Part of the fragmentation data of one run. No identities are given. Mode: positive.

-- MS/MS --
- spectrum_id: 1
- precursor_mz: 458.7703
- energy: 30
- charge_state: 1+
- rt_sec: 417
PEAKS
#1 122.9246/1.00
#2 206.8861/0.54
#3 222.0009/0.01
#4 290.8466/0.06

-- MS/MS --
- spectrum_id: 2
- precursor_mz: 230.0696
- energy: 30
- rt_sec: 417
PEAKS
#1 120.1000/0.17
#2 159.8850/0.18
#3 217.2550/0.60
#4 230.0694/1.00

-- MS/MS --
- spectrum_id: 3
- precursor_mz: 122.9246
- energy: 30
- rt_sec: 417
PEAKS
#1 57.3856/0.94
#2 64.7980/0.88
#3 65.7811/1.00

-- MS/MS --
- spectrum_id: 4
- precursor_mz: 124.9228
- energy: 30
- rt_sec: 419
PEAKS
#1 84.0447/1.00
#2 120.0040/0.45

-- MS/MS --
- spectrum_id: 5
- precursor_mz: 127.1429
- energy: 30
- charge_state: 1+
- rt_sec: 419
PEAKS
#1 66.1156/0.07
#2 68.1296/0.18
#3 127.1428/1.00

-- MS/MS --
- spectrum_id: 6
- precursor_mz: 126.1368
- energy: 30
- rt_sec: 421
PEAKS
#1 65.1093/0.05
#2 66.1156/0.03
#3 67.1234/0.18
#4 68.1297/0.02
#5 126.1366/1.00

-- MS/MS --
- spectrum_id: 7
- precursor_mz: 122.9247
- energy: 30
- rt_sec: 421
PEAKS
#1 66.4322/0.81
#2 95.2649/1.00

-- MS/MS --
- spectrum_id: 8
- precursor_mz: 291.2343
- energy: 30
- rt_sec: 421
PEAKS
#1 122.9247/0.40
#2 165.0989/1.00
#3 206.8861/0.03
#4 291.2346/0.01

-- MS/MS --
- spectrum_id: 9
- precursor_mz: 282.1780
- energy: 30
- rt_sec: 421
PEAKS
#1 130.0627/0.01
#2 156.0423/0.92
#3 165.0989/1.00
#4 282.1785/0.01

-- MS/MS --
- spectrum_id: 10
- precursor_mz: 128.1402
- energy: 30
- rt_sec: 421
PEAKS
#1 66.1156/0.32
#2 67.1189/0.39
#3 68.1297/0.78
#4 69.1268/0.14
#5 69.1330/1.00

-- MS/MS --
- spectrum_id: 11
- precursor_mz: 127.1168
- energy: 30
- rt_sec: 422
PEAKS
#1 66.1156/0.36
#2 68.1297/1.00

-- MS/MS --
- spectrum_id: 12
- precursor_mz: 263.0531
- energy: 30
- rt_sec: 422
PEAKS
#1 94.9297/0.16
#2 139.0880/0.04
#3 149.0633/0.04
#4 195.0995/0.04
#5 263.0534/1.00

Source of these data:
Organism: Arabidopsis thaliana
Mass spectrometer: Thermo Q Exactive HF hybrid Orbitrap
Method: HILIC amide, positive mode
Material: plant tissue
Project: Arabidopsis Nit1 knockout metabolomics
